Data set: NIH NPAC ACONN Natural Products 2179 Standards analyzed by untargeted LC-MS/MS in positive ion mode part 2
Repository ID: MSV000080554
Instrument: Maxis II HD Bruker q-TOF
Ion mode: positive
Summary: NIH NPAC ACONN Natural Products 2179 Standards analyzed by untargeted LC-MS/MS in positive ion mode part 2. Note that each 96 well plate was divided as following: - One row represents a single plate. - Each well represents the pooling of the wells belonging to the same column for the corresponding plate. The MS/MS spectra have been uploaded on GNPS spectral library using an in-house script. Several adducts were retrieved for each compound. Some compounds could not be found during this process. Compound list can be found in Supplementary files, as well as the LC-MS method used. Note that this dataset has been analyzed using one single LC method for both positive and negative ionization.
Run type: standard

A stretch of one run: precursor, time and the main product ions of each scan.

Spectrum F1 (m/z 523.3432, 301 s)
mz;Relative intensity
85.099;1
113.936;1
189.149;1
218.122;1
252.871;1
259.166;1
260.174;1
261.084;1
261.184;1
264.122;1
270.315;3
275.103;1
276.164;1
277.176;2
282.267;1
287.162;4
326.398;1
399.806;1
401.195;1
426.323;1
438.345;1
505.172;1
505.340;1
511.319;1
516.725;1
523.342;100

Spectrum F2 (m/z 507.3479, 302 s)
mz;Relative intensity
287.162;14
288.166;3
305.174;1
507.346;100

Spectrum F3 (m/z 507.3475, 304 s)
mz;Relative intensity
147.082;1
157.103;1
273.140;1
285.145;1
286.038;1
287.044;1
287.163;15
288.162;2
303.076;1
507.346;100

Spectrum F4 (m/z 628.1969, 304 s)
mz;Relative intensity
91.058;29
109.070;5
149.046;10
167.055;22
168.052;4
207.032;8
223.064;73
224.069;8
225.045;85
226.043;19
243.058;4
267.000;8
268.978;8
281.051;19
283.029;21
284.028;7
285.011;47
286.008;13
287.008;8
297.083;21
299.063;94
300.064;20
301.062;7
303.023;10
342.997;4
355.070;100
356.072;42
357.064;17
359.028;17
360.030;21
371.101;57
372.101;8
373.095;8
374.801;5
429.090;11
445.118;19

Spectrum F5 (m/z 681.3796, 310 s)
mz;Relative intensity
163.036;2
287.158;2
417.210;1
419.223;3
435.216;38
436.220;9
437.219;1
681.380;100

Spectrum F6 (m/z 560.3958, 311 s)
mz;Relative intensity
95.086;3
97.102;3
103.037;3
115.964;4
119.087;3
124.081;3
131.083;7
152.107;5
157.104;3
165.092;3
168.096;4
174.034;3
191.067;5
200.008;3
202.900;3
207.106;4
208.017;3
209.123;4
233.146;3
234.192;4
236.138;3
250.958;5
277.144;3
282.326;12
298.307;6
301.255;3
329.225;3
347.314;3
372.451;3
388.233;6
435.197;3
448.273;10
500.360;5
509.207;4
518.497;6
560.392;100

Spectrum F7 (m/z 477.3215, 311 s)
mz;Relative intensity
83.080;5
95.089;7
99.016;8
105.071;8
112.048;7
112.086;11
116.071;4
121.030;6
125.133;5
132.858;11
133.976;9
145.028;4
148.074;4
153.052;6
165.804;4
180.047;8
184.887;6
187.036;4
197.005;5
203.106;6
208.121;5
241.153;6
243.140;6
255.153;5
256.316;9
292.186;5
299.161;4
301.194;5
321.208;6
355.080;9
363.238;7
365.186;8
391.167;4
405.223;6
459.256;6
477.322;100

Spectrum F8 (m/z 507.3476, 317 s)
mz;Relative intensity
81.067;1
97.102;1
119.087;1
145.101;1
147.015;2
147.118;2
159.075;1
159.118;1
163.150;1
196.010;1
197.066;1
211.044;2
219.045;1
242.110;1
244.839;1
255.135;1
267.045;1
273.129;1
285.140;1
287.163;12
302.082;1
303.091;1
303.151;4
340.101;1
350.822;1
395.304;2
397.386;1
419.286;2
440.797;1
462.179;1
462.905;1
463.963;1
490.512;1
501.444;1
501.678;1
507.345;100

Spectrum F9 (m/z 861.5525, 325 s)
mz;Relative intensity
107.049;26
147.082;5
149.060;13
163.113;100
204.110;4
219.175;32
220.176;4
237.117;5
267.124;4
268.123;3
309.137;8
365.197;4
412.371;4
415.176;50
416.181;9
446.912;4
471.237;55
472.250;5
507.342;4
527.303;38
528.301;9
563.232;8
581.239;7
582.235;5
583.366;5
584.366;5
598.366;4
619.293;11
637.299;8
674.756;4
689.399;4
731.425;8
743.510;4
787.485;4
800.533;4
861.554;16

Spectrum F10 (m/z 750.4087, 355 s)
mz;Relative intensity
331.147;4
693.351;12
694.357;5
695.359;5
709.385;100
710.388;32
711.383;27
712.376;3

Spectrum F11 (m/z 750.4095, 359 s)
mz;Relative intensity
331.146;5
693.351;13
694.357;6
695.358;4
709.385;100
710.387;33
711.385;29
712.387;3

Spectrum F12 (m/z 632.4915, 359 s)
mz;Relative intensity
115.050;1
138.065;1
143.086;2
324.367;2
338.378;40
339.383;17
340.393;2
354.375;8
378.368;4
406.403;1
570.485;2
588.516;1
604.501;1
614.495;2
617.229;1
632.489;100

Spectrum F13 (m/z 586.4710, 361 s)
mz;Relative intensity
71.085;8
73.030;4
80.947;8
88.039;13
90.971;5
100.039;54
102.054;12
121.031;5
124.040;10
142.050;43
160.061;30
178.069;9
190.069;25
191.071;4
200.169;5
214.182;5
230.176;6
254.173;7
255.177;4
272.184;19
273.191;7
274.196;9
302.194;23
303.200;8
357.295;4
362.219;14
384.308;9
402.318;18
403.323;7
414.321;47
415.321;8
474.299;4
474.347;19
519.260;9
521.989;4
586.469;100

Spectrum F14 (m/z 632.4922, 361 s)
mz;Relative intensity
119.085;2
159.071;3
163.087;2
336.373;2
337.368;2
338.274;2
338.314;3
338.379;67
339.384;11
354.372;7
378.366;2
378.389;3
570.501;4
571.504;2
614.474;3
615.489;2
632.491;100

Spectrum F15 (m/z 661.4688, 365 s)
mz;Relative intensity
110.063;1
158.963;1
163.002;1
225.067;1
225.083;1
227.208;1
236.194;1
291.242;1
307.079;1
307.237;1
310.952;1
325.087;1
437.214;6
438.213;1
461.377;1
494.753;1
549.294;1
549.343;15
550.348;3
551.346;1
601.450;2
651.654;1
661.467;100

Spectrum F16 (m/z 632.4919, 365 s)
mz;Relative intensity
107.965;3
121.067;3
226.953;4
338.378;100
339.381;18
340.387;4
354.377;43
355.370;8
378.367;4
632.495;64

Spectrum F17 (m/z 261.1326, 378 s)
mz;Relative intensity
74.937;3
79.021;4
91.059;6
92.951;2
95.054;3
115.966;2
129.071;2
142.945;2
143.084;1
145.065;3
154.981;2
161.095;11
170.993;4
171.063;3
172.954;3
175.149;4
189.010;14
189.091;3
190.006;3
192.864;2
194.010;6
218.116;3
221.154;2
228.059;3
228.899;5
233.901;2
261.132;100

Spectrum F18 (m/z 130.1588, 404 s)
mz;Relative intensity
106.014;14
121.962;14
130.162;100

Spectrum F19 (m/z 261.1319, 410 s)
mz;Relative intensity
110.058;2
117.072;3
133.065;3
133.101;4
146.082;4
148.078;4
152.953;4
152.990;3
154.975;3
156.964;3
162.980;4
166.960;3
170.995;11
182.984;3
189.091;7
210.877;3
220.138;4
227.141;5
230.859;3
233.901;2
237.981;4
238.880;4
256.902;2
261.132;100

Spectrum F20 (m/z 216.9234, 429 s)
mz;Relative intensity
80.947;34
90.975;84
118.970;46
140.928;65
151.941;100

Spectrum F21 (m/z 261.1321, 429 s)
mz;Relative intensity
74.938;7
95.049;5
107.048;6
109.058;6
115.057;5
119.050;3
124.964;5
128.965;6
133.064;6
133.105;6
136.090;4
145.061;4
146.069;5
151.121;7
154.927;4
154.953;6
165.095;7
170.997;20
194.012;17
211.891;5
219.995;6
261.131;100

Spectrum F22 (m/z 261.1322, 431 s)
mz;Relative intensity
91.054;3
98.962;6
105.067;3
116.955;2
123.044;4
128.068;3
133.974;2
145.062;4
146.030;4
151.177;6
156.944;3
158.944;3
159.106;3
164.103;2
170.988;3
172.000;7
175.112;3
178.990;5
179.104;7
180.989;3
189.065;3
190.998;3
199.062;4
220.144;3
227.141;2
228.073;4
228.893;12
261.131;100

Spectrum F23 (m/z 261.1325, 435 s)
mz;Relative intensity
105.071;5
123.045;2
142.944;1
144.052;3
147.081;3
148.109;4
162.094;4
162.977;3
170.995;4
174.939;3
180.987;3
194.013;5
204.098;4
214.990;3
233.899;3
234.182;4
237.999;2
245.147;3
246.915;3
251.917;2
261.130;100

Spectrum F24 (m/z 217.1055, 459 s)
mz;Relative intensity
80.947;18
82.939;5
90.976;11
211.885;7
217.104;100

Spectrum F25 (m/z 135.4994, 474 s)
mz;Relative intensity
71.926;7
72.921;9
72.935;36
74.953;4
76.997;18
77.043;4
77.986;32
86.000;23
86.931;3
86.993;65
87.903;12
88.951;8
88.968;6
90.948;78
95.008;80
95.998;100
97.006;23
99.006;9
99.932;5
100.939;12
103.992;9
104.014;45
106.984;11
108.958;14
116.006;8
116.999;18
118.926;6
118.944;6
124.935;4
126.966;8
128.951;5

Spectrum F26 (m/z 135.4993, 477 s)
mz;Relative intensity
70.972;9
71.926;12
72.934;24
74.934;12
77.987;25
78.995;8
86.003;28
86.992;45
87.929;6
88.970;6
90.947;76
95.010;95
96.000;38
100.942;28
101.999;9
104.016;100
108.011;9
108.957;14
116.008;22
116.133;9
116.908;8
117.974;8
118.923;7
123.006;5
125.007;7
130.932;4
131.927;6

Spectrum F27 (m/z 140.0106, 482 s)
mz;Relative intensity
72.934;7
77.015;11
80.993;28
90.970;20
91.952;7
93.955;8
97.008;87
97.965;8
99.003;100
101.993;10
104.016;9
106.960;13
108.991;7
109.954;12
109.981;12
111.994;8
115.017;21
117.012;8
118.995;7
119.015;21
124.965;44
125.002;39
125.976;7
127.866;8
127.947;9
127.972;8
131.995;9

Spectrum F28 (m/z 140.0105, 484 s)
mz;Relative intensity
76.964;11
78.960;6
78.996;23
82.893;6
88.991;5
90.980;6
91.991;13
97.006;100
98.003;10
98.906;6
99.001;23
101.994;8
106.956;13
109.954;10
109.976;11
110.008;18
117.013;24
119.006;8
120.022;7
121.959;6
122.962;17
124.963;44
124.999;9
125.974;45
127.945;7
134.966;6
135.970;5

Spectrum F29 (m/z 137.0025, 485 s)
mz;Relative intensity
77.987;22
78.992;4
86.004;18
86.094;4
86.992;68
87.996;6
88.870;3
90.949;3
95.010;100
95.976;3
95.999;63
97.004;16
97.126;3
99.003;4
101.999;4
104.014;14
108.012;26
116.007;37
116.997;5
125.008;3
134.981;7

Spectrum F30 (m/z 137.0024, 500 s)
mz;Relative intensity
70.951;8
71.946;9
74.012;8
75.016;15
76.997;15
77.987;49
82.985;9
86.002;37
86.992;77
88.000;8
89.033;11
91.981;9
93.085;9
95.011;100
95.979;15
95.999;78
97.003;30
99.003;14
100.875;12
100.927;8
102.951;6
104.014;50
108.004;5
108.957;3
110.122;8
116.006;22
120.001;7
125.012;4

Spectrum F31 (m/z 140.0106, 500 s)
mz;Relative intensity
78.959;20
78.988;55
79.021;84
86.002;23
87.990;40
88.989;35
90.981;19
97.008;100
99.003;90
106.956;24
109.002;28
110.006;17
117.001;27
117.019;21
125.009;57
125.977;25
137.950;17
140.011;20

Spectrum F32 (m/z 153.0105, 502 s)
mz;Relative intensity
72.934;6
75.906;5
78.996;51
79.018;21
87.903;7
88.992;10
90.904;5
90.947;28
90.977;7
94.976;5
97.007;100
101.014;19
104.996;17
105.042;5
105.909;7
106.975;16
108.960;5
108.988;12
110.002;10
110.020;20
114.999;5
115.014;9
117.918;5
118.017;25
119.071;5
120.026;8
120.938;14
122.967;6
123.008;17
132.016;4
136.988;6
138.954;6
139.000;13
140.980;34
141.017;30
150.963;6

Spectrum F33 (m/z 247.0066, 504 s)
mz;Relative intensity
80.991;4
90.903;10
91.055;3
117.070;3
125.001;24
134.921;6
140.998;19
141.998;5
143.012;49
143.985;35
153.895;14
157.009;3
159.007;100
161.013;5
166.994;5
168.917;8
168.991;34
169.918;3
171.905;37
171.978;5
186.929;32
187.001;50
187.146;4
188.011;3
189.914;8
204.939;6

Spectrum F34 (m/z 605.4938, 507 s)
mz;Relative intensity
95.010;6
137.928;13
148.937;6
150.953;8
152.947;46
153.945;11
153.994;5
154.947;6
155.934;18
155.988;7
161.033;8
168.964;16
170.961;100
171.959;8
172.955;14
173.943;8
188.969;29
200.949;5
222.977;5
245.925;8
247.901;6
247.938;15
319.927;6
321.929;10
378.915;7
527.422;6
527.472;6
536.211;5
544.484;7
545.483;88
545.986;25
555.481;5
566.487;8
567.947;7
575.487;18
576.468;6
